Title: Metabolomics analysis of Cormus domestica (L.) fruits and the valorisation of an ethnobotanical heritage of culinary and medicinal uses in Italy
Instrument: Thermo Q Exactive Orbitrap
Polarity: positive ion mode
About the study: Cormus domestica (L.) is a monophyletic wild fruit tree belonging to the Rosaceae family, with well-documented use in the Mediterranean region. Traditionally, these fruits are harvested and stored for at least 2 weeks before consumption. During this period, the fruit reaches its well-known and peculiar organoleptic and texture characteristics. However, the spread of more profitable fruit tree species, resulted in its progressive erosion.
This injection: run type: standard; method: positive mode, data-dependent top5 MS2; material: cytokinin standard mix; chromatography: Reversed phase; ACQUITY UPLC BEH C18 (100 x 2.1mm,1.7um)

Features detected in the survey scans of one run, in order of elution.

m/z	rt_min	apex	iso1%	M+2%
566.8883	12.71	1.5e6	-	-
172.9876	12.71	6.9e5	-	-
419.3148	12.71	4.0e5	-	-
147.0501	12.71	3.9e5	-	-
159.9670	12.71	3.5e5	-	-
279.0931	12.73	6.8e5	-	-
253.1044	12.73	5.0e5	-	-
349.1832	12.74	5.1e5	-	-
171.0625	12.74	4.9e5	-	-
338.1663	12.74	3.4e5	-	-
699.6045	12.74	3.2e5	-	-
262.9924	12.74	3.1e5	-	-
382.8723	12.75	7.5e5	-	-
882.7596	12.75	4.4e5	-	-
367.2451	12.75	3.3e5	-	-
363.9292	12.75	2.6e5	-	-
253.1407	12.77	1.6e6	-	-
87.0827	12.77	7.0e5	-	-
215.1251	12.77	6.8e5	-	-
770.8503	12.77	5.9e5	-	-
303.8972	12.77	5.3e5	-	-
211.1300	12.77	4.3e5	-	-
125.0959	12.77	3.2e5	-	-
285.1307	12.78	3.4e5	-	-
652.8253	12.78	3.2e5	-	-
236.9066	12.79	6.4e5	-	-
267.1200	12.79	4.6e5	-	-
228.9556	12.79	4.2e5	-	-
83.0102	12.79	3.1e5	-	-
82.9447	12.79	2.6e5	-	-
168.9956	12.80	1.4e6	-	-
181.0832	12.80	1.0e6	-	-
551.4428	12.80	8.5e5	-	-
304.8943	12.80	7.7e5	-	-
172.9874	12.80	6.6e5	-	-
153.0520	12.80	4.2e5	-	-
313.9565	12.80	3.4e5	-	-
201.0367	12.82	9.4e5	-	-
80.9477	12.82	7.3e5	-	-
372.8815	12.82	3.4e5	-	-
167.0666	12.83	3.5e5	-	-
152.0083	12.83	3.3e5	-	-
165.0756	12.83	3.2e5	-	-
141.0909	12.83	3.2e5	-	-
165.9877	12.83	3.1e5	-	-
211.1439	12.84	3.5e5	-	-
283.2822	12.84	3.5e5	-	-
450.8596	12.86	8.5e5	-	-
187.0575	12.86	8.4e5	-	-
169.0830	12.86	6.1e5	-	-
255.1200	12.86	6.1e5	-	-
440.8689	12.86	3.5e5	-	-
179.1039	12.86	3.4e5	-	-
119.9820	12.86	3.3e5	-	-
365.1056	12.86	2.8e5	-	-
107.9667	12.86	2.7e5	-	-
129.9593	12.86	2.5e5	-	-
245.1146	12.87	7.9e5	-	-
139.0728	12.87	7.2e5	-	-
169.0466	12.87	5.6e5	-	-
187.0938	12.87	4.3e5	-	-
111.0440	12.87	3.1e5	-	-
160.9898	12.87	2.9e5	-	-
307.9773	12.87	2.8e5	-	-
327.1775	12.88	9.5e5	-	-
267.0324	12.88	6.1e5	-	-
255.1489	12.88	3.1e5	-	-
200.1336	12.90	1.1e6	-	-
141.0884	12.90	1.1e6	-	-
155.1039	12.90	5.8e5	-	-
337.2711	12.90	3.9e5	-	-
175.0576	12.90	3.2e5	-	-
518.8470	12.90	3.2e5	-	-
337.1982	12.90	2.8e5	-	-
125.0959	12.90	2.6e5	-	-
172.9873	12.91	6.8e5	-	-
205.0565	12.91	5.3e5	-	-
132.1017	12.91	3.1e5	-	-
622.8417	12.92	3.8e5	-	-
101.0031	12.92	3.4e5	-	-
278.8930	12.92	3.4e5	-	-
123.0915	12.92	3.0e5	-	-
304.8565	12.92	2.8e5	-	-
237.1094	12.93	1.1e6	-	-
442.3005	12.93	4.7e5	-	-
74.0680	12.93	2.9e5	-	-
149.0066	12.95	1.2e6	-	-
86.0963	12.95	1.0e6	-	-
133.0293	12.95	7.5e5	-	-
158.0866	12.95	3.8e5	-	-
157.0468	12.96	6.2e5	-	-
170.9574	12.96	5.7e5	-	-
203.0601	12.96	4.1e5	-	-
237.0737	12.96	3.8e5	-	-
90.0912	12.96	3.1e5	-	-
160.0454	12.97	5.3e5	-	-
231.0473	12.97	5.0e5	-	-
165.0882	12.97	4.3e5	-	-
147.0501	12.97	4.2e5	-	-
297.2401	12.97	3.4e5	-	-
174.0609	12.99	9.6e5	-	-
166.0642	12.99	7.1e5	-	-
289.9252	12.99	4.5e5	-	-
151.0813	13.00	1.3e6	-	-
145.9541	13.00	1.2e6	-	-
248.8965	13.00	1.1e6	-	-
486.8670	13.00	9.2e5	-	-
110.0085	13.00	8.5e5	-	-
127.1228	13.00	6.4e5	-	-
591.4953	13.00	6.3e5	-	-
554.8543	13.00	5.5e5	-	-
171.0737	13.00	5.5e5	-	-
139.0633	13.00	4.3e5	-	-
418.8795	13.01	1.2e6	-	-
442.8459	13.01	8.1e5	-	-
230.9660	13.01	5.8e5	-	-
149.9718	13.01	4.7e5	-	-
252.9605	13.01	4.7e5	-	-
510.8334	13.01	4.6e5	-	-
155.1540	13.01	4.4e5	-	-
315.8866	13.01	4.4e5	-	-
333.0485	13.01	3.9e5	-	-
374.8587	13.03	1.6e6	-	-
264.9543	13.03	6.3e5	-	-
249.0453	13.03	5.9e5	-	-
444.8428	13.03	4.8e5	-	-
88.9524	13.04	1.5e6	-	-
310.8669	13.04	1.2e6	-	-
117.9820	13.04	1.2e6	-	-
376.8551	13.04	9.4e5	-	-
119.9799	13.04	8.0e5	-	-
314.9309	13.04	6.4e5	-	-
436.8290	13.04	5.3e5	-	-
171.0332	13.04	4.7e5	-	-
120.0195	13.04	4.3e5	-	-
73.0133	13.04	3.9e5	-	-
203.0585	13.05	1.5e6	-	-
316.8839	13.05	1.4e6	-	-
235.0850	13.05	1.3e6	-	-
159.9900	13.05	1.1e6	-	-
144.0324	13.05	1.0e6	-	-
223.0487	13.05	8.4e5	-	-
217.0743	13.05	7.0e5	-	-
837.6563	13.05	6.1e5	-	-
183.0987	13.05	6.0e5	-	-
285.1670	13.05	5.7e5	-	-
112.0069	13.05	5.6e5	-	-
378.8541	13.05	5.4e5	-	-
138.0665	13.05	4.8e5	-	-
219.0538	13.05	4.2e5	-	-
308.8684	13.06	1.5e6	-	-
208.9396	13.06	1.5e6	-	-
617.5112	13.06	1.2e6	-	-
178.9104	13.06	1.2e6	-	-
157.0018	13.06	9.9e5	-	-
209.0331	13.06	9.8e5	-	-
907.7717	13.06	8.8e5	70	-
124.9757	13.06	7.9e5	-	-
338.2316	13.06	7.3e5	-	-
297.0492	13.06	6.6e5	-	-
164.9288	13.06	6.5e5	-	-
400.8682	13.06	6.1e5	-	-
338.8972	13.06	5.9e5	-	-
127.9639	13.07	1.4e6	-	-
286.9588	13.07	1.3e6	-	-
208.0112	13.07	1.2e6	-	-
170.9778	13.07	1.1e6	-	-
279.9106	13.07	1.1e6	-	-
201.0062	13.07	1.1e6	-	-
290.9178	13.07	1.0e6	-	-
131.0014	13.07	1.0e6	-	-
460.7955	13.07	8.3e5	-	-
138.9892	13.07	8.2e5	-	-
281.9075	13.07	7.6e5	-	-
247.0120	13.07	6.4e5	-	-
451.3607	13.07	6.0e5	-	-
254.9326	13.07	5.8e5	-	-
84.0807	13.07	5.6e5	-	-
139.9878	13.07	5.3e5	-	-
106.9635	13.07	5.3e5	-	-
292.9162	13.07	5.3e5	-	-
129.9593	13.07	5.2e5	-	-
133.9726	13.07	4.9e5	-	-
106.9994	13.07	4.8e5	-	-
136.0041	13.07	4.6e5	-	-
260.8902	13.07	4.3e5	-	-
162.0054	13.09	1.5e6	-	-
242.8795	13.09	1.5e6	-	-
163.0274	13.09	1.5e6	-	-
339.8985	13.09	1.3e6	-	-
109.9586	13.09	1.2e6	-	-
256.8944	13.09	1.1e6	-	-
186.9812	13.09	1.1e6	-	-
186.9942	13.09	1.1e6	-	-
190.9792	13.09	1.0e6	-	-
210.9365	13.09	1.0e6	-	-
428.8295	13.09	1.0e6	-	-
195.0175	13.09	1.0e6	-	-
190.9895	13.09	9.9e5	-	-
585.3549	13.09	9.4e5	-	-
288.9559	13.09	8.6e5	-	-
464.7906	13.09	8.1e5	-	-
183.0625	13.09	7.8e5	-	-
366.8591	13.09	6.9e5	-	-
392.8103	13.09	6.7e5	-	-
212.9353	13.09	6.6e5	-	-
85.9628	13.09	6.4e5	-	-
192.9758	13.09	6.1e5	-	-
416.3730	13.09	6.1e5	-	-
98.9612	13.09	5.9e5	-	-
269.1357	13.09	5.9e5	-	-
210.0066	13.09	5.4e5	-	-
283.9064	13.09	5.2e5	-	-
131.9952	13.09	5.1e5	-	-
290.9543	13.09	5.0e5	-	-
170.9441	13.10	1.5e6	-	-
300.8691	13.10	1.4e6	-	-
179.9779	13.10	1.4e6	-	-
331.8973	13.10	1.4e6	-	-
426.8313	13.10	1.3e6	-	-
110.9228	13.10	1.2e6	-	-
337.9001	13.10	1.2e6	-	-
110.9781	13.10	1.1e6	-	-
335.9036	13.10	1.1e6	-	-
424.8345	13.10	1.0e6	-	-
190.0384	13.10	9.9e5	-	-
89.9608	13.10	8.7e5	-	-
112.9215	13.10	8.6e5	-	-
364.8607	13.10	8.5e5	-	-
188.9909	13.10	7.9e5	-	-
324.2166	13.10	7.2e5	-	-
318.8556	13.10	6.5e5	-	-
362.8639	13.10	6.3e5	-	-
258.8913	13.10	5.9e5	-	-
154.9679	13.10	5.4e5	-	-
137.9526	13.10	5.2e5	-	-
161.9856	13.10	4.3e5	-	-
193.0084	13.10	4.2e5	-	-
230.8896	13.10	4.1e5	-	-
334.8941	13.11	1.5e6	-	-
409.2710	13.11	1.3e6	-	-
167.9630	13.11	1.3e6	-	-
174.9673	13.11	1.0e6	-	-
99.9604	13.11	7.7e5	-	-
95.9544	13.11	7.4e5	-	-
923.7441	13.11	7.2e5	-	-
112.9750	13.11	6.6e5	-	-
103.9779	13.11	5.7e5	-	-
185.0311	13.11	5.6e5	-	-
311.9367	13.11	5.3e5	-	-
303.8772	13.11	5.1e5	-	-
249.1009	13.11	5.0e5	-	-
174.1850	13.11	5.0e5	-	-
322.9044	13.13	1.2e6	-	-
659.5006	13.13	1.2e6	-	-
146.0027	13.13	8.7e5	-	-
182.9020	13.13	7.9e5	-	-
333.8969	13.13	7.6e5	-	-
155.0008	13.13	7.3e5	-	-
169.9602	13.13	6.9e5	-	-
144.9537	13.13	6.9e5	-	-
321.9071	13.13	5.7e5	-	-
87.0831	13.13	5.2e5	-	-
186.9777	13.13	5.0e5	-	-
169.9794	13.13	4.9e5	-	-
199.9894	13.13	4.2e5	-	-
172.9429	13.14	1.0e6	-	-
174.9686	13.14	9.5e5	-	-
124.9722	13.14	8.6e5	-	-
140.9614	13.14	7.4e5	-	-
372.3188	13.14	5.6e5	-	-
333.0484	13.14	5.4e5	-	-
341.8959	13.14	5.3e5	-	-
184.9953	13.14	5.0e5	-	-
317.1147	13.15	1.6e6	-	-
107.9597	13.15	1.5e6	-	-
288.8792	13.15	1.3e6	-	-
176.9788	13.15	1.1e6	-	-
87.0817	13.15	9.0e5	-	-
146.9739	13.15	8.2e5	-	-
197.0105	13.15	8.2e5	-	-
166.9455	13.15	6.5e5	-	-
123.0031	13.15	6.5e5	-	-
170.0962	13.15	6.2e5	-	-
157.0468	13.15	5.8e5	-	-
217.1432	13.15	5.7e5	-	-
114.9739	13.15	5.1e5	-	-
192.9794	13.16	1.3e6	-	-
320.9054	13.16	1.3e6	-	-
290.9864	13.16	1.0e6	-	-
121.0437	13.16	9.8e5	-	-
111.0204	13.16	8.6e5	-	-
290.8782	13.16	7.7e5	-	-
178.9784	13.16	7.7e5	-	-
161.9606	13.16	7.5e5	-	-
150.9561	13.16	7.4e5	-	-
142.9564	13.16	6.4e5	-	-
178.9997	13.16	6.4e5	-	-
160.9529	13.16	6.0e5	-	-
76.0473	13.16	5.3e5	-	-
149.9717	13.16	4.0e5	-	-
219.0263	13.17	1.1e6	-	-
140.9464	13.17	6.8e5	-	-
116.9915	13.17	6.2e5	-	-
292.9852	13.17	6.1e5	-	-
174.9879	13.17	6.1e5	-	-
171.9587	13.19	5.5e5	-	-
196.0136	13.20	3.9e5	-	-
292.9075	13.21	1.5e6	-	-
318.8710	13.21	1.2e6	-	-
294.9045	13.21	1.2e6	-	-
370.9235	13.21	1.1e6	-	-
322.8663	13.21	7.2e5	-	-
296.9025	13.21	6.3e5	-	-
372.9203	13.21	6.3e5	-	-
398.8853	13.21	6.1e5	-	-
260.8814	13.21	4.8e5	-	-
241.0680	13.21	4.8e5	-	-
171.9499	13.22	1.2e6	-	-
194.9756	13.22	1.1e6	-	-
320.8689	13.22	9.4e5	-	-
316.8738	13.22	8.8e5	-	-
394.8899	13.22	5.9e5	-	-
225.9996	13.22	5.3e5	-	-
396.8870	13.22	5.2e5	-	-
308.8800	13.22	5.0e5	-	-
252.9604	13.22	4.4e5	-	-
175.9455	13.22	4.3e5	-	-
386.8957	13.22	3.3e5	-	-
167.9826	13.22	2.7e5	-	-
198.9714	13.22	2.7e5	-	-
156.9540	13.24	1.6e6	-	-
166.0020	13.24	1.3e6	-	-
138.9832	13.24	1.1e6	-	-
173.9470	13.24	1.0e6	-	-
235.0097	13.24	1.0e6	-	-
238.9560	13.24	7.6e5	-	-
168.9424	13.24	7.1e5	-	-
139.9238	13.24	6.4e5	-	-
196.9728	13.24	6.3e5	-	-
134.9194	13.24	6.2e5	-	-
141.9208	13.24	5.5e5	-	-
123.0127	13.24	4.6e5	-	-
90.9865	13.24	4.2e5	-	-
161.9501	13.25	1.2e6	-	-
317.8718	13.25	6.3e5	-	-
369.9239	13.25	5.5e5	-	-
314.8747	13.25	2.6e5	-	-
154.9762	13.26	1.1e6	-	-
233.1468	13.26	1.1e6	-	-
176.0247	13.26	1.1e6	-	-
199.9738	13.26	6.6e5	-	-
156.9743	13.26	5.6e5	-	-
201.9721	13.26	3.7e5	-	-
271.9087	13.28	1.5e6	-	-
310.9245	13.28	1.4e6	-	-
293.8771	13.28	1.4e6	-	-
105.9536	13.28	1.3e6	-	-
295.8747	13.28	1.3e6	-	-
325.9033	13.28	1.3e6	-	-
312.9227	13.28	1.2e6	-	-
327.9006	13.28	1.1e6	-	-
247.8799	13.28	8.3e5	-	-
297.8726	13.28	8.0e5	-	-
237.8843	13.28	8.0e5	-	-
249.8781	13.28	6.8e5	-	-
301.9369	13.28	6.7e5	-	-
122.9612	13.28	6.6e5	-	-
190.0038	13.28	6.4e5	-	-
280.8965	13.28	5.0e5	-	-
111.9817	13.28	4.6e5	-	-
239.8824	13.28	3.8e5	-	-
118.9822	13.28	3.1e5	-	-
236.9066	13.28	3.0e5	-	-
299.8708	13.28	2.3e5	-	-
156.0419	13.29	1.4e6	-	-
242.8802	13.29	1.2e6	-	-
165.9847	13.29	1.2e6	-	-
244.8783	13.29	1.1e6	-	-
266.9247	13.29	7.7e5	-	-
100.9317	13.29	6.8e5	-	-
278.8983	13.29	5.9e5	-	-
296.9091	13.29	5.7e5	-	-
252.9091	13.29	5.2e5	-	-
161.0011	13.29	4.0e5	-	-
268.9229	13.29	3.8e5	-	-
162.0091	13.29	3.2e5	-	-
124.9595	13.29	2.8e5	-	-
224.9138	13.29	2.5e5	-	-
118.9745	13.29	2.3e5	-	-
247.0123	13.29	2.0e5	-	-
280.9953	13.30	8.0e5	-	-
161.9140	13.30	7.1e5	-	-
171.9428	13.30	6.7e5	-	-
287.9899	13.30	6.1e5	-	-
292.8776	13.30	5.8e5	-	-
298.9071	13.30	5.7e5	-	-
163.9119	13.30	4.1e5	-	-
246.8760	13.30	3.6e5	-	-
161.9977	13.30	2.8e5	-	-
